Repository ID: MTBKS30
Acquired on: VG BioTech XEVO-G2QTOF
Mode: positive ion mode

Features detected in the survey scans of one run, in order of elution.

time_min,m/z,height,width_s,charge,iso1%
4.44,610.311,9.4e2,1,-,-
4.44,640.289,6.1e2,1,1,32
4.44,567.228,5.1e2,1,-,-
4.44,423.291,5.0e2,1,-,-
4.44,604.259,9.6e2,3,-,-
4.44,416.265,5.7e2,3,-,-
4.45,609.290,4.9e2,3,-,-
4.45,163.148,4.8e2,4,-,-
4.45,621.358,4.6e2,2,-,-
4.45,372.209,6.1e2,2,-,-
4.45,251.130,5.5e2,1,-,-
4.45,339.108,1.0e3,7,-,-
4.45,593.303,5.9e2,1,-,-
4.46,607.280,1.4e3,2,-,-
4.46,622.269,5.7e2,3,-,-
4.46,441.304,5.5e2,1,-,-
4.46,610.303,1.1e3,2,-,-
4.46,414.188,6.4e2,2,-,-
4.46,439.282,4.8e2,1,-,-
4.46,225.149,6.5e2,3,-,-
4.46,935.261,4.9e2,1,-,-
4.46,625.285,4.7e2,2,-,-
4.46,409.169,7.7e2,1,-,-
4.46,416.270,4.8e2,1,-,-
4.47,441.295,5.6e2,1,1,47
4.47,457.298,6.1e2,2,-,-
4.47,439.290,5.0e2,1,-,-
4.48,608.291,1.5e3,1,-,-
4.48,594.295,7.9e2,1,-,-
4.48,207.139,6.1e2,7,-,-
4.48,610.294,7.3e2,1,-,-
4.48,211.165,5.0e2,1,-,-
4.48,133.101,1.5e3,3,1,13
4.48,549.212,6.5e2,1,-,-
4.48,459.227,4.9e2,1,-,-
4.49,607.285,5.9e2,1,-,-
4.49,137.096,8.0e2,3,-,-
4.49,485.256,6.1e2,2,1,39
4.49,689.347,5.9e2,1,-,-
4.49,365.140,5.4e2,1,-,-
4.50,711.269,1.2e3,3,1,58
4.50,583.224,1.1e3,3,-,-
4.50,459.313,6.6e2,1,-,-
4.50,303.233,5.6e2,1,-,-
4.50,365.146,5.1e2,1,-,-
4.50,381.140,4.7e2,3,-,-
4.50,441.305,6.2e2,1,-,-
4.51,441.293,4.8e2,1,-,-
4.51,621.277,8.7e2,3,-,-
4.51,622.277,6.5e2,1,-,-
4.51,505.134,6.2e2,1,-,-
4.51,594.314,1.3e3,1,-,-
4.51,457.292,6.0e2,3,1,31
4.51,405.277,5.3e2,2,1,29
4.51,590.295,1.1e3,1,-,-
4.51,423.290,8.1e2,4,-,-
4.52,578.307,6.5e2,2,-,-
4.52,594.307,1.5e3,3,1,36
4.52,251.130,4.7e2,3,-,-
4.52,205.123,4.7e2,2,-,-
4.52,212.174,6.9e2,2,-,-
4.52,611.305,6.5e2,2,-,-
4.52,457.300,4.7e2,3,-,-
4.52,133.102,8.5e2,1,-,-
4.53,411.177,7.9e2,1,-,-
4.53,563.204,7.7e2,1,-,-
4.53,119.085,5.4e2,3,-,-
4.53,551.230,5.0e2,1,-,-
4.53,374.219,5.1e2,1,-,-
4.53,441.291,5.1e2,1,-,-
4.53,135.116,9.8e2,2,-,-
4.53,609.300,8.2e2,1,-,-
4.53,567.227,6.6e2,1,-,-
4.53,622.270,5.4e2,1,-,-
4.54,459.216,8.8e2,1,-,-
4.54,165.128,5.7e2,3,-,-
4.54,588.261,9.3e2,3,-,-
4.54,567.235,6.0e2,1,-,-
4.54,425.308,5.1e2,3,-,-
4.54,740.359,4.8e2,0,-,-
4.55,1109.534,7.4e2,2,1,68
4.55,135.118,5.5e2,1,-,-
4.55,123.117,5.3e2,1,-,-
4.55,147.117,4.8e2,3,-,-
4.55,207.065,4.7e2,3,-,-
4.55,738.341,8.1e2,1,-,-
4.55,1163.455,5.0e2,2,-,-
4.55,551.228,6.4e2,3,-,-
4.56,575.280,8.3e2,1,-,-
4.56,594.312,7.3e2,1,-,-
4.56,755.340,5.7e2,3,1,42
4.56,371.115,4.9e2,2,-,-
4.56,754.335,4.8e2,2,-,-
4.56,294.636,7.7e2,2,2,37
4.56,996.502,6.8e2,2,1,46
4.56,389.127,9.0e2,1,1,22
4.56,1247.552,9.5e2,1,1,68
4.56,401.158,9.4e2,2,-,-
4.56,576.293,1.5e3,1,-,-
4.56,1162.454,7.3e2,1,-,-
4.57,1225.492,6.8e2,2,-,-
4.57,591.288,6.5e2,1,-,-
4.57,584.226,9.5e2,2,-,-
4.57,810.352,1.0e3,2,1,48
4.57,325.114,5.4e2,3,-,-
4.57,625.791,5.4e2,2,-,-
4.57,565.215,5.1e2,1,-,-
4.58,549.219,1.3e3,3,-,-
4.58,1225.534,5.9e2,1,-,-
4.58,175.146,4.6e2,1,-,-
4.58,1224.507,1.4e3,2,-,-
4.58,547.206,7.6e2,1,-,-
4.58,1145.557,4.8e2,1,-,-
4.58,575.302,5.5e2,2,-,-
4.58,440.208,4.9e2,1,-,-
4.58,1228.520,4.9e2,1,-,-
4.59,584.217,6.6e2,2,1,44
4.59,565.208,4.9e2,1,-,-
4.59,617.791,4.7e2,2,-,-
4.59,1208.543,8.3e2,1,-,-
4.60,1208.490,5.5e2,1,-,-
4.60,584.228,5.3e2,1,-,-
4.60,1209.515,1.1e3,2,-,-
4.60,1234.574,4.9e2,1,-,-
4.60,1220.547,9.2e2,2,2,118
4.60,272.640,8.6e2,3,-,-
4.60,1213.545,1.4e3,2,2,86
4.60,1176.496,5.4e2,1,1,82
4.60,591.216,5.2e2,3,-,-
4.60,1208.511,1.2e3,2,-,-
4.60,547.200,9.3e2,3,-,-
4.60,125.060,7.9e2,3,-,-
4.60,1222.044,5.6e2,2,1,31
4.60,406.191,5.0e2,2,-,-
4.60,451.248,4.6e2,2,-,-
4.61,448.214,8.2e2,2,-,-
4.61,217.124,6.5e2,1,-,-
4.61,1210.544,6.0e2,2,-,-
4.61,1220.032,5.9e2,1,-,-
4.61,208.116,5.8e2,3,-,-
4.61,1110.535,5.7e2,1,-,-
4.61,1219.575,5.1e2,1,-,-
4.61,1210.523,5.0e2,1,1,101
4.61,451.254,4.6e2,1,-,-
4.61,622.268,5.4e2,1,-,-
4.61,1130.557,4.8e2,1,-,-
4.61,612.293,1.3e3,3,-,-
4.61,1128.560,1.1e3,2,-,-
4.61,609.797,1.1e3,1,-,-
4.61,405.191,1.0e3,1,-,-
4.61,433.240,6.9e2,1,-,-
4.61,1234.559,6.4e2,1,1,37
4.61,122.025,4.8e2,1,-,-
4.61,1190.498,4.7e2,2,-,-
4.61,1204.042,8.3e2,2,1,80
4.61,439.202,5.7e2,1,-,-
4.61,1203.045,5.4e2,1,-,-
4.61,549.210,5.2e2,1,-,-
4.62,609.232,9.8e2,2,-,-
4.62,641.283,8.9e2,1,-,-
4.62,1213.522,7.6e2,1,-,-
4.62,574.259,6.1e2,1,-,-
4.62,594.291,1.1e3,3,-,-
4.62,287.139,1.1e3,3,2,48
4.62,386.178,5.3e2,2,-,-
4.62,911.935,5.2e2,1,2,109
4.62,1204.547,8.9e2,1,1,51
4.62,295.642,1.0e3,3,-,-
4.62,268.627,6.4e2,2,-,-
4.62,1176.482,6.2e2,1,1,111
4.62,1203.541,5.3e2,2,-,-
4.62,122.027,4.6e2,2,-,-
4.62,405.185,1.1e3,0,-,-
4.62,283.169,1.1e3,2,-,-
4.62,217.122,6.1e2,1,-,-
4.62,430.206,5.4e2,4,-,-
4.62,1128.592,4.8e2,1,-,-
4.62,1129.561,8.1e2,2,-,-
4.62,1081.518,7.8e2,1,-,-
4.62,125.096,6.1e2,3,-,-
4.63,609.791,9.8e2,2,-,-
4.63,263.638,4.8e2,1,-,-
4.63,1219.585,4.8e2,1,-,-
4.63,123.081,4.6e2,1,-,-
4.63,641.286,8.4e2,1,-,-
4.63,1038.500,5.1e2,1,-,-
4.63,1205.062,4.8e2,2,-,-
4.63,1192.519,4.8e2,1,-,-
4.63,641.275,7.9e2,2,-,-
4.63,609.223,7.2e2,0,-,-
4.63,1208.522,5.1e2,1,-,-
4.64,992.424,9.6e2,2,-,-
4.64,485.253,8.6e2,3,-,-
4.64,1066.506,4.8e2,3,-,-
4.64,1074.524,7.5e2,1,-,-
4.64,1089.521,7.1e2,1,2,71
4.64,467.243,8.5e2,1,-,-
4.64,587.350,7.9e2,1,-,-
4.64,1075.536,6.8e2,1,1,37
4.65,574.288,8.0e2,1,1,36
4.65,505.203,7.6e2,1,-,-
4.65,119.086,6.4e2,3,-,-
4.65,606.372,1.2e3,4,-,-
4.65,534.809,1.1e3,2,1,28
4.65,423.107,5.9e2,1,-,-
4.65,787.439,5.8e2,1,-,-
4.65,1230.675,5.3e2,2,1,76
4.65,1074.546,5.6e2,1,-,-
4.65,642.278,4.7e2,1,-,-
4.65,1074.525,4.9e2,1,-,-
4.66,1064.491,1.2e3,2,1,44
4.66,535.306,7.0e2,2,-,-
4.66,339.111,5.5e2,1,-,-
4.66,287.136,5.4e2,1,-,-
4.66,1246.759,5.2e2,1,-,-
4.66,587.360,1.3e3,3,-,-
4.66,444.319,1.2e3,3,-,-
4.66,1081.514,1.1e3,1,-,-
4.66,569.350,7.0e2,2,-,-
4.66,389.284,1.1e3,2,-,-
4.66,554.257,5.7e2,2,-,-
4.66,929.485,5.1e2,1,1,40
4.66,485.245,4.9e2,2,-,-
4.66,753.317,7.4e2,1,-,-
4.66,768.426,5.4e2,1,-,-
4.66,636.296,4.9e2,1,-,-
4.66,1065.513,4.8e2,1,-,-
4.66,623.399,6.1e2,1,-,-
4.66,405.271,5.6e2,1,-,-
4.66,408.297,1.6e3,2,-,-
4.66,339.106,7.0e2,2,-,-
4.66,459.213,6.8e2,0,-,-
4.66,787.451,6.3e2,2,-,-
4.66,293.230,5.6e2,1,-,-
4.66,588.361,5.1e2,3,-,-
4.67,427.306,5.2e2,1,-,-
4.67,193.156,4.8e2,1,-,-
4.67,1064.511,6.5e2,1,-,-
4.67,949.501,6.4e2,2,-,-
4.67,404.193,5.0e2,1,-,-
4.67,455.280,5.2e2,3,-,-
4.67,271.204,5.1e2,5,-,-
4.67,929.449,6.9e2,3,-,-
4.67,347.259,5.1e2,2,-,-
4.67,1408.706,5.1e2,2,-,-
4.68,767.421,1.5e3,3,-,-
4.68,574.271,8.6e2,1,-,-
4.68,569.340,5.8e2,1,1,36
4.68,929.485,4.9e2,1,-,-
4.68,783.408,8.0e2,3,1,79
4.68,325.112,1.2e3,4,-,-
4.68,251.180,9.4e2,2,-,-
4.68,495.169,8.3e2,2,-,-
4.68,461.242,8.3e2,3,-,-
4.68,267.172,6.7e2,1,-,-
4.68,765.407,6.7e2,2,-,-
4.68,461.324,6.4e2,3,-,-
4.68,285.186,5.3e2,3,-,-
4.68,551.235,1.4e3,1,-,-
4.68,739.347,1.3e3,2,-,-
4.68,299.240,1.2e3,3,1,28
4.68,585.346,1.1e3,2,1,29
4.68,305.246,6.5e2,2,-,-
4.68,291.211,6.4e2,3,-,-
4.68,770.314,5.1e2,3,-,-
4.68,622.365,4.7e2,2,-,-
4.68,783.423,1.3e3,3,-,-
4.68,269.190,7.2e2,2,-,-
4.68,459.220,5.5e2,2,-,-
4.68,271.208,4.9e2,2,-,-
4.71,621.353,7.1e2,2,-,-
4.71,305.250,5.4e2,2,-,-
4.71,291.206,5.2e2,2,-,-
4.71,165.128,4.7e2,4,-,-
4.71,610.309,5.5e2,2,-,-
4.71,569.238,5.3e2,3,-,-
4.71,407.259,1.3e3,3,-,-
4.71,406.284,6.7e2,2,-,-
4.71,365.143,6.3e2,4,-,-
4.71,435.257,6.0e2,2,1,40
4.71,342.154,1.4e3,3,2,43
4.71,139.075,7.0e2,3,-,-
4.71,185.081,6.2e2,3,-,-
4.71,469.261,5.7e2,3,1,40
4.71,568.239,5.0e2,2,-,-
4.71,147.117,5.0e2,3,-,-
4.71,735.317,7.5e2,2,-,-
4.71,610.295,7.4e2,1,-,-
4.71,740.335,7.0e2,3,-,-
4.71,303.232,6.6e2,2,-,-
4.71,351.159,6.0e2,3,2,29
4.72,588.264,4.8e2,3,-,-
4.72,740.348,4.8e2,1,-,-
4.72,592.299,1.3e3,2,-,-
4.72,740.322,5.1e2,1,-,-
4.72,143.071,4.9e2,4,-,-
4.72,329.240,4.7e2,2,-,-
4.72,350.151,7.2e2,3,-,-
4.72,251.181,5.2e2,1,-,-
4.72,533.221,1.1e3,1,-,-
4.72,720.323,7.1e2,4,-,-
4.72,568.230,5.9e2,1,-,-
4.73,149.135,6.3e2,1,-,-
4.73,173.134,6.0e2,1,-,-
4.73,173.131,6.3e2,1,-,-
4.73,642.289,4.8e2,1,-,-
4.73,207.066,7.3e2,2,-,-
4.73,914.415,7.2e2,2,-,-
4.74,503.268,1.1e3,3,-,-
4.74,914.401,6.3e2,3,1,45
4.74,231.049,6.1e2,3,-,-
4.74,207.139,5.1e2,1,-,-
4.74,641.283,1.1e3,3,-,-
4.74,609.280,6.6e2,1,-,-
4.74,487.269,6.0e2,4,1,26
4.74,567.241,9.9e2,1,-,-
4.74,337.165,8.7e2,2,-,-
4.74,510.122,5.2e2,2,-,-
4.74,1064.483,4.7e2,3,-,-
4.74,147.117,4.7e2,2,-,-
4.74,407.254,6.1e2,1,-,-
4.75,479.188,6.2e2,2,-,-
4.75,611.314,6.1e2,0,-,-
4.75,1066.489,4.6e2,1,-,-
4.75,210.157,1.4e3,3,-,-
4.75,339.108,8.1e2,1,-,-
4.75,783.390,7.3e2,1,-,-
4.75,497.166,6.2e2,2,1,40
4.75,951.352,5.2e2,2,-,-
4.75,163.148,5.0e2,2,-,-
4.75,913.410,1.3e3,2,-,-
4.75,173.132,7.9e2,2,-,-
4.76,783.380,1.2e3,3,-,-
4.76,503.276,4.8e2,1,-,-
4.76,149.132,8.3e2,1,-,-
4.76,605.367,5.3e2,1,-,-
4.76,303.231,4.9e2,1,-,-
4.76,487.259,4.8e2,1,-,-
4.76,607.279,5.3e2,2,-,-
4.76,503.259,5.2e2,1,-,-
4.76,990.482,4.7e2,1,-,-
4.76,265.160,5.9e2,1,-,-
4.76,311.238,9.6e2,1,-,-
4.76,451.251,5.4e2,3,1,47
4.77,827.447,6.8e2,1,-,-
4.77,601.229,5.4e2,3,-,-
4.77,785.447,4.6e2,1,-,-
4.77,990.515,6.6e2,1,-,-
4.77,488.273,5.0e2,2,-,-
4.77,989.496,1.6e3,2,1,57
4.77,453.264,1.4e3,1,-,-
4.77,205.071,1.2e3,3,-,-
4.77,187.060,9.6e2,3,-,-
4.77,784.389,6.4e2,2,-,-
4.77,765.369,4.7e2,2,-,-
4.77,211.169,4.8e2,1,-,-
4.77,626.293,7.4e2,1,-,-
4.78,329.248,1.5e3,3,-,-
4.78,1152.568,1.3e3,1,-,-
4.78,339.105,1.0e3,1,-,-
4.78,1153.556,7.4e2,2,-,-
4.78,367.123,7.0e2,2,-,-
4.78,971.483,6.8e2,2,1,54
4.78,809.437,6.8e2,2,-,-
4.78,594.292,5.5e2,3,-,-
4.78,605.372,5.2e2,1,-,-
4.78,487.270,1.3e3,3,-,-
4.78,151.075,6.6e2,4,-,-
4.78,601.238,5.8e2,2,-,-
4.78,435.252,5.1e2,1,1,36
4.78,424.299,4.8e2,1,-,-
4.78,187.096,8.1e2,3,-,-
4.78,469.262,5.2e2,4,-,-
4.78,435.260,5.1e2,1,-,-
4.78,501.235,4.9e2,3,-,-
4.78,783.397,4.7e2,1,-,-
4.78,569.244,1.5e3,3,1,36
4.78,453.264,1.4e3,2,1,32
4.78,443.316,1.4e3,3,-,-
4.78,426.308,6.9e2,2,-,-
4.78,145.050,4.9e2,1,-,-
4.78,1226.601,6.9e2,1,-,-
4.79,195.065,8.6e2,2,-,-
4.79,408.303,5.8e2,1,1,41
4.79,593.299,1.3e3,3,-,-
4.79,179.105,6.6e2,1,-,-
4.79,613.304,5.1e2,1,-,-
4.79,591.282,1.1e3,3,-,-
4.79,187.100,7.1e2,1,-,-
4.79,626.286,7.0e2,1,-,-
4.79,489.279,6.7e2,1,1,48
4.79,1227.599,5.3e2,1,-,-
4.79,801.423,4.7e2,2,-,-
4.79,989.509,6.9e2,2,-,-
4.79,247.168,5.5e2,1,-,-
4.79,781.361,7.8e2,4,-,-
4.79,459.214,7.5e2,1,-,-
4.79,271.204,4.7e2,1,-,-
4.80,572.269,1.1e3,3,-,-
4.80,404.183,6.8e2,3,-,-
